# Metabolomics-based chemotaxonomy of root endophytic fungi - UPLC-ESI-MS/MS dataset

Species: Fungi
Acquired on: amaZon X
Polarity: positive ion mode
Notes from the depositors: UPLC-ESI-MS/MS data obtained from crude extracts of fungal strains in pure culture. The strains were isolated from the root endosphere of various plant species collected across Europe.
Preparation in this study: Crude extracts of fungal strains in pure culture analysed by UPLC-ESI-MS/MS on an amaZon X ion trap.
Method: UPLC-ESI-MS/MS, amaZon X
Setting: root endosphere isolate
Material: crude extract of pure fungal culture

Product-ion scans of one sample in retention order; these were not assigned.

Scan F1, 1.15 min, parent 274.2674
256.110:17 255.146:5 254.297:5 243.013:22 242.021:100 204.137:5 144.039:9

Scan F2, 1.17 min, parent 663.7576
609.385:7 608.373:39 607.268:100 553.242:4 552.212:31 551.263:66 496.212:6 495.182:15

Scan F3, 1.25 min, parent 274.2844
257.004:8 256.103:18 255.069:11 243.069:13 242.041:100 144.038:11

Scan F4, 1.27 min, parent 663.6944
609.224:6 608.272:41 607.501:5 607.268:100 552.246:25 551.239:63 496.209:5 495.221:15

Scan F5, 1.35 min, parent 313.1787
308.835:36 298.053:31 296.116:63 295.085:72 293.851:73 291.336:63 287.834:68 285.928:54 283.959:61 274.209:48 272.101:45 271.803:56 267.084:48 257.160:64 253.836:100 248.936:57 239.276:52 238.908:60 237.236:69 225.988:47 131.116:48 123.056:45

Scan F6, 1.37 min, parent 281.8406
275.775:14 265.207:100 264.110:37 263.109:24 262.765:15 252.050:20 248.162:16 247.182:63 245.055:13 236.085:16 234.991:17 220.933:15 219.969:28 212.143:17 205.088:51 195.193:18 184.084:13 180.002:38 173.113:19 163.092:18 135.151:15 111.116:14

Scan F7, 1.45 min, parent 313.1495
305.176:45 296.369:42 295.982:73 295.036:43 291.775:88 290.341:81 267.273:62 257.171:54 255.865:59 254.928:46 253.063:42 252.317:42 239.085:77 227.119:80 224.984:100 219.116:89 208.928:48 205.156:54 159.209:40 151.074:69 136.957:66 109.118:75

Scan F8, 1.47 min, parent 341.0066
336.803:31 335.053:45 325.180:89 323.199:30 322.222:100 321.954:32 321.031:57 313.869:43 306.078:50 303.053:44 300.046:51 285.271:41 284.116:38 283.255:68 281.039:34 265.117:45 256.148:35 238.053:50 228.835:30 196.023:80 185.020:38 111.071:40

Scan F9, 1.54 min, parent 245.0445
228.930:40 225.947:53 225.179:73 217.088:93 215.115:24 209.022:19 201.116:13 199.022:13 186.832:12 186.177:9 184.147:14 176.052:24 171.084:29 163.928:18 163.115:17 157.958:19 144.145:38 138.147:13 133.052:15 120.082:100 117.111:6 115.147:24

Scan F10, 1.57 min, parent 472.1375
455.264:33 454.846:40 453.856:66 445.460:32 445.201:57 444.199:77 427.869:24 426.094:24 425.145:25 411.100:22 398.147:29 392.882:61 382.959:28 341.220:28 340.134:25 338.196:40 337.151:39 310.119:100 296.016:29 234.041:71 207.025:29 191.959:23

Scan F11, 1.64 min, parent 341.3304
328.071:85 326.865:18 324.962:22 323.096:100 322.058:53 319.993:20 315.212:38 307.959:24 307.084:18 306.147:20 297.964:20 285.208:46 266.959:22 257.085:18 255.856:36 255.178:17 249.202:33 210.053:28 168.085:29 124.991:21 123.119:24 116.991:23

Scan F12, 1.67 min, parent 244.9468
242.803:14 229.026:12 227.958:8 226.874:40 226.189:9 225.958:17 224.991:22 217.087:100 206.928:13 204.972:26 199.147:16 186.870:11 186.115:11 179.022:18 175.990:8 161.022:11 159.989:13 157.053:14 146.141:16 145.146:12 144.022:7 120.051:55

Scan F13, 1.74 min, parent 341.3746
324.914:35 324.155:26 323.022:27 322.088:55 319.969:100 314.099:35 310.928:27 296.022:26 287.805:29 286.241:27 285.153:67 282.980:35 282.307:39 270.992:23 266.232:53 259.022:47 254.025:35 231.991:22 227.055:22 188.891:22 169.116:26 153.178:20

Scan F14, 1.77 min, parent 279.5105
275.766:24 267.084:33 264.047:33 263.145:82 262.787:47 261.143:42 257.934:38 245.214:30 244.245:62 234.957:29 220.018:38 218.973:100 212.772:28 204.977:79 179.998:55 178.991:23 175.084:34 167.204:22 163.113:23 149.105:25 148.936:40 125.115:30

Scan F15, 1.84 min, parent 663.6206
647.258:6 609.321:6 608.264:49 607.301:100 552.276:24 551.908:5 551.265:63 496.236:8 495.222:18

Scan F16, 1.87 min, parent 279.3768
266.303:38 263.146:26 261.989:44 261.241:37 260.084:71 258.082:30 252.897:29 234.768:37 232.039:37 222.243:43 220.121:47 218.996:100 205.068:61 204.866:35 200.928:26 190.959:26 187.038:43 182.955:38 182.022:36 180.056:88 151.116:31 150.193:26

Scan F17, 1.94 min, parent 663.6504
609.273:4 608.298:41 607.311:100 552.279:23 551.222:61 495.244:17

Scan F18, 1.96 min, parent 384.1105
376.964:27 374.053:24 369.274:86 367.869:33 366.168:22 365.172:25 364.991:50 364.223:33 356.896:46 356.061:25 354.272:24 343.719:35 339.019:38 338.011:100 325.072:32 310.033:22 298.876:26 296.045:46 285.169:38 237.991:28 235.178:23 170.959:24

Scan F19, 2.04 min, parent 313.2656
297.068:44 295.044:38 293.951:72 293.775:100 290.772:38 289.961:50 284.929:57 277.929:48 273.150:38 272.803:31 272.022:45 257.147:80 239.073:70 236.013:47 233.958:97 219.094:38 204.146:34 186.084:30 181.085:35 161.115:31 153.042:37 139.022:50

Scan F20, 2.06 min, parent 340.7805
338.918:35 327.928:37 322.951:70 322.214:69 321.056:37 314.149:59 312.208:44 311.181:29 297.027:37 294.211:35 282.235:43 281.968:100 279.997:51 277.960:55 265.264:29 263.116:33 260.897:58 249.924:49 186.897:43 133.087:35 123.088:46 111.147:35

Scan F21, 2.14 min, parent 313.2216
305.022:36 295.064:78 290.278:32 289.883:29 286.780:18 286.070:32 285.212:33 278.897:32 277.995:36 277.178:29 275.960:36 271.179:33 243.834:18 237.241:28 211.116:24 177.084:36 151.173:24 148.022:33 137.017:25 123.160:18 111.146:42 109.146:100

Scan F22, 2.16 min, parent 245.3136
237.741:7 227.021:4 226.149:11 222.780:5 217.960:21 217.103:100 215.898:5 200.084:10 199.099:10 192.209:20 186.868:13 173.016:6 171.958:4 133.053:11 120.083:74

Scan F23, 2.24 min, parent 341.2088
339.209:50 325.107:100 324.303:51 322.256:67 322.025:65 317.959:57 312.296:46 306.741:44 300.709:55 298.991:94 292.928:51 280.866:45 271.178:49 266.090:97 255.272:46 234.112:45 213.178:60 191.212:46 180.147:56 143.084:55 141.959:66 111.147:94

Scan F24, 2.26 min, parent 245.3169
239.303:17 236.178:7 230.959:16 229.134:9 227.803:8 226.834:36 226.112:13 221.946:35 217.056:100 204.897:10 202.959:8 198.959:11 197.865:7 186.866:17 185.178:22 184.115:19 149.116:18 144.084:7 138.085:13 121.052:9 120.108:95 106.147:9

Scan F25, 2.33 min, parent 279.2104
277.210:59 262.101:71 261.060:72 259.806:74 256.866:51 249.053:40 245.280:51 234.983:44 231.115:40 224.840:32 223.182:34 222.991:29 219.068:100 205.054:100 180.075:67 173.084:30 154.053:54 152.147:46 149.025:78 135.178:36 109.093:70 105.116:41

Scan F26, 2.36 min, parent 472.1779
454.961:13 453.103:15 447.169:23 445.862:24 445.167:68 444.135:100 443.225:16 430.019:20 418.174:16 413.929:17 412.176:23 399.153:17 395.681:13 392.983:17 358.921:29 358.165:13 341.930:17 340.116:62 338.076:59 311.071:23 310.148:26 233.920:39

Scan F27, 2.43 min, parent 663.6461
608.284:21 607.289:100 552.272:26 551.299:57 496.236:7 495.253:14

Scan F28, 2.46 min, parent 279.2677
276.834:44 263.260:48 263.053:86 262.199:100 261.080:79 260.156:37 259.764:62 252.812:37 235.938:89 233.118:82 219.961:94 218.993:65 215.142:74 204.898:51 201.209:40 192.928:95 180.150:58 179.975:51 177.039:40 168.040:43 165.084:52 126.053:36

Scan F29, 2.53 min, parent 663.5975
609.234:5 608.247:39 607.298:100 552.285:17 551.236:68 495.185:15

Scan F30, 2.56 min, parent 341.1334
327.241:44 322.934:52 322.339:35 322.172:54 321.116:31 315.105:47 312.211:49 311.880:100 300.023:28 298.924:41 298.303:32 286.228:58 285.306:79 281.940:30 266.865:58 251.116:40 244.118:53 209.053:29 200.023:28 161.126:31 157.115:30 109.091:40

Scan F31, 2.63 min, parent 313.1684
302.804:59 295.989:67 295.153:49 294.148:81 279.244:39 269.991:52 267.241:49 253.983:86 252.058:60 251.272:77 249.022:43 242.959:34 236.743:47 226.053:36 214.043:38 211.005:54 197.957:46 149.122:67 137.084:75 123.129:92 109.149:100 103.061:53

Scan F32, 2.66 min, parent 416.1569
411.295:10 407.397:10 406.159:11 398.884:18 397.113:30 396.729:10 396.254:13 389.101:33 387.818:15 386.866:9 384.116:12 373.273:9 368.947:12 359.344:14 358.044:9 353.027:32 349.013:12 303.897:9 245.108:100 228.052:35 219.022:8 209.116:9

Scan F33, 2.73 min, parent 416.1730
398.169:13 397.086:27 396.713:7 386.943:7 369.235:7 360.178:8 357.178:6 338.053:6 337.743:9 324.000:9 313.990:8 302.241:5 297.241:6 288.210:5 287.029:10 246.088:9 245.080:100 229.163:11 228.078:27 221.085:5 172.025:10 154.115:6

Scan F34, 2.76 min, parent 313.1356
296.210:53 295.772:25 295.215:100 294.947:30 292.079:32 289.960:23 276.930:24 268.053:38 257.189:31 255.147:33 254.022:40 251.928:24 239.138:66 237.092:64 223.178:32 199.038:37 177.048:27 172.113:27 165.147:33 153.147:23 123.131:40 105.084:47

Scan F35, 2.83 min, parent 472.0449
453.995:24 448.181:25 446.416:31 446.203:21 445.309:30 445.084:37 444.197:74 442.412:23 431.358:29 430.395:39 427.032:30 396.156:30 388.148:20 338.125:72 337.173:34 336.033:37 311.120:21 310.121:100 308.094:22 233.989:51 225.900:24 203.919:25

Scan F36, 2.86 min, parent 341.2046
327.959:70 325.867:37 322.928:69 322.236:94 321.898:100 321.272:41 315.147:37 312.157:32 296.303:37 282.946:44 281.966:45 266.742:48 264.897:33 255.928:49 248.772:36 235.960:34 228.071:33 211.803:56 192.115:32 181.082:49 122.960:38 109.147:79

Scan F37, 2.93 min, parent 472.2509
463.659:28 456.075:25 450.962:35 446.281:25 445.224:100 444.283:88 443.106:73 435.033:27 427.057:32 425.923:49 340.107:45 339.145:40 338.039:54 337.222:48 329.714:23 310.100:99 283.024:41 268.081:27 261.947:42 240.036:31 234.975:29 233.967:91

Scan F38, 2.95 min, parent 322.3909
307.112:13 305.147:21 304.098:14 302.947:22 302.022:12 294.852:27 293.802:34 278.047:87 277.243:19 265.942:12 264.987:20 264.011:43 262.973:11 261.979:22 239.743:32 233.960:15 220.008:100 219.016:16 189.957:54 189.170:16 176.099:27 172.068:26

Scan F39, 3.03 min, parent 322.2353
308.866:12 303.089:10 298.964:11 296.772:13 292.074:9 291.933:30 287.240:10 281.928:8 278.014:76 264.979:12 263.007:20 261.929:44 248.922:17 248.111:15 234.965:10 233.937:33 220.000:100 205.949:10 193.092:12 189.981:22 175.948:23 173.991:14

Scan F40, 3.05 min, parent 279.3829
266.805:25 263.903:20 261.212:51 261.046:80 260.740:41 260.211:23 250.079:42 237.152:28 233.927:56 220.928:21 219.998:38 219.034:100 186.209:36 181.113:21 180.086:40 176.946:23 165.151:32 164.959:23 146.897:21 142.116:22 138.116:29 137.084:20

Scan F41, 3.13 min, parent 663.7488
609.230:5 608.292:32 607.280:100 553.271:6 552.251:21 551.273:62 496.195:4 495.207:21

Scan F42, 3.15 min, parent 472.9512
456.113:28 455.050:20 449.837:12 445.801:14 445.208:39 444.695:12 444.156:100 436.995:13 434.421:16 428.128:15 426.042:16 393.294:11 382.129:23 340.135:20 338.198:26 313.038:15 311.980:12 310.097:64 281.928:21 262.000:34 234.014:25 189.921:17

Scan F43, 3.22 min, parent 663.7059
646.068:5 609.302:6 608.297:36 607.698:6 607.280:100 553.211:5 552.214:22 551.212:48 496.223:8 495.206:20

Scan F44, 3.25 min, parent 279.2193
264.025:29 261.025:39 257.991:33 257.179:18 243.022:22 239.147:31 235.241:42 234.819:74 234.017:18 224.928:18 221.927:16 219.953:25 219.089:98 215.053:31 207.991:26 206.116:39 205.050:27 182.021:23 180.053:100 167.102:31 149.032:16 127.053:20

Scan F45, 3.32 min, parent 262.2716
246.949:11 245.222:7 243.919:7 243.242:11 239.804:5 235.907:11 234.942:44 234.279:7 233.954:100 222.838:5 222.242:12 221.915:25 217.965:57 214.022:5 203.848:39 194.038:16 189.902:37 178.899:11 175.934:13 173.046:9 157.923:64 141.993:5

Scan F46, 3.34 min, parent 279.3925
276.305:43 259.959:21 257.141:29 254.959:35 250.131:69 249.278:19 238.992:20 235.047:24 234.834:18 234.116:27 222.026:18 219.995:58 219.056:100 196.991:32 193.084:18 189.149:21 187.116:24 179.970:49 176.035:18 167.012:26 161.085:27 149.015:37

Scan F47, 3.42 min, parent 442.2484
425.895:8 425.055:14 423.958:6 423.082:12 421.252:6 418.739:7 417.061:6 415.724:8 415.056:13 414.080:21 412.969:18 409.710:5 397.044:32 396.092:100 379.980:5 379.294:6 338.088:4 325.001:5 312.134:6 310.080:8 281.938:11 255.950:5

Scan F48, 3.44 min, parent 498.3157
483.552:21 482.009:19 480.804:20 479.258:22 478.923:20 474.084:20 473.812:18 472.314:42 471.285:26 470.067:36 454.964:20 452.949:28 452.001:23 451.025:26 439.111:31 435.078:19 338.163:100 337.123:57 336.109:83 335.055:46 334.091:43 281.774:21

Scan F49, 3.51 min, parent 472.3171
454.110:32 453.767:28 453.058:34 445.839:23 445.249:69 444.852:26 444.331:40 444.120:100 439.817:22 430.313:38 424.904:35 412.174:22 394.079:21 340.297:30 338.115:42 311.118:21 310.109:82 309.001:26 292.059:29 281.978:21 261.905:44 233.984:68

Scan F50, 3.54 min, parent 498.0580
480.038:28 479.014:18 472.220:36 471.181:19 470.127:27 469.067:17 465.834:20 454.945:21 453.090:16 438.139:22 385.322:15 338.119:55 337.798:26 337.069:38 336.153:100 335.214:19 335.021:43 334.088:22 333.804:20 333.147:18 311.210:15 233.982:21

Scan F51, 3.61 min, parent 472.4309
455.109:41 453.719:23 453.123:36 448.659:20 446.907:30 446.175:42 445.183:51 444.191:100 442.998:31 426.972:28 426.175:22 424.995:21 399.193:26 394.013:22 382.134:23 339.165:32 338.233:21 312.111:27 310.194:22 310.036:77 233.982:50 219.000:22

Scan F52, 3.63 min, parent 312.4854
295.211:10 284.234:5 283.097:8 266.906:4 239.148:5 189.084:6 188.059:62 178.059:19 177.076:100 175.075:5 165.158:5 145.950:7 145.053:62 117.148:4

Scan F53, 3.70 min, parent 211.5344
193.115:5 192.115:9 187.803:21 183.107:100 182.052:6 167.053:16 151.959:16 138.147:13 137.018:24

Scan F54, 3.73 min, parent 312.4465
294.009:73 293.260:21 289.982:21 284.912:26 283.223:26 275.836:22 268.105:45 267.119:21 254.991:25 253.780:19 252.087:37 238.954:54 237.130:33 227.269:19 212.941:50 201.047:28 188.048:19 187.871:56 177.051:40 145.064:100 115.053:19 109.144:27

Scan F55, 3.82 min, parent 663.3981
647.326:4 615.904:4 608.860:5 608.273:41 607.293:100 552.216:24 551.234:61 495.192:13

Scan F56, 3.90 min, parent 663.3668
647.097:4 608.273:30 607.306:100 552.395:5 552.210:22 551.243:61 496.328:4 495.234:12

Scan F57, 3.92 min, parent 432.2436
420.443:7 417.928:4 416.186:13 415.231:100 414.162:9 413.084:7 407.383:5 403.005:7 396.171:7 395.004:4 387.104:6 386.065:9 385.022:10 338.366:4 310.110:6 302.010:4

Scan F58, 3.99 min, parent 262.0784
259.711:9 247.741:7 243.203:5 242.835:7 234.959:36 233.949:100 221.884:16 217.909:54 215.053:9 208.007:9 206.991:6 205.071:7 203.920:55 202.990:6 194.917:6 189.954:32 188.028:5 175.977:28 173.970:9 159.015:6 157.937:42 138.986:8

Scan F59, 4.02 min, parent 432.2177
416.098:14 415.181:100 414.498:12 414.059:60 413.078:55 407.957:23 406.244:13 405.886:18 404.119:14 403.008:31 389.885:12 387.051:26 386.103:28 373.952:12 370.956:12 362.127:12 319.083:11 300.021:12 289.209:12 233.909:14 232.886:20 205.046:11

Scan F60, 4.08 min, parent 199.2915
181.084:6 172.153:11 167.022:7 166.094:7 158.971:9 156.959:6 156.118:16 155.115:12 143.097:100 140.146:25 139.834:6 129.147:17 128.059:23 124.959:5

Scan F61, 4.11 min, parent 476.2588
461.314:5 460.250:22 459.229:100 458.159:13 457.105:14 450.740:5 449.652:7 449.041:8 448.805:4 442.429:5 440.121:4 435.926:4 433.008:5 431.057:5 428.914:7 422.276:5 414.032:6 402.183:7 390.044:5 343.121:4 334.118:4 279.905:11

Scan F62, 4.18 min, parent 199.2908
186.987:7 184.052:23 181.114:12 178.923:25 171.169:11 169.115:25 158.953:100 157.080:11 156.155:55 154.177:34 142.991:49 140.047:50

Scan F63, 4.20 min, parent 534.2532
521.866:5 519.328:6 517.244:12 516.955:6 516.056:13 514.996:14 508.205:8 505.880:5 497.964:10 493.869:8 484.304:5 480.136:5 475.146:6 423.996:7 410.002:8 404.152:8 403.153:48 402.111:100 310.977:5 292.041:7 261.946:6 217.058:6
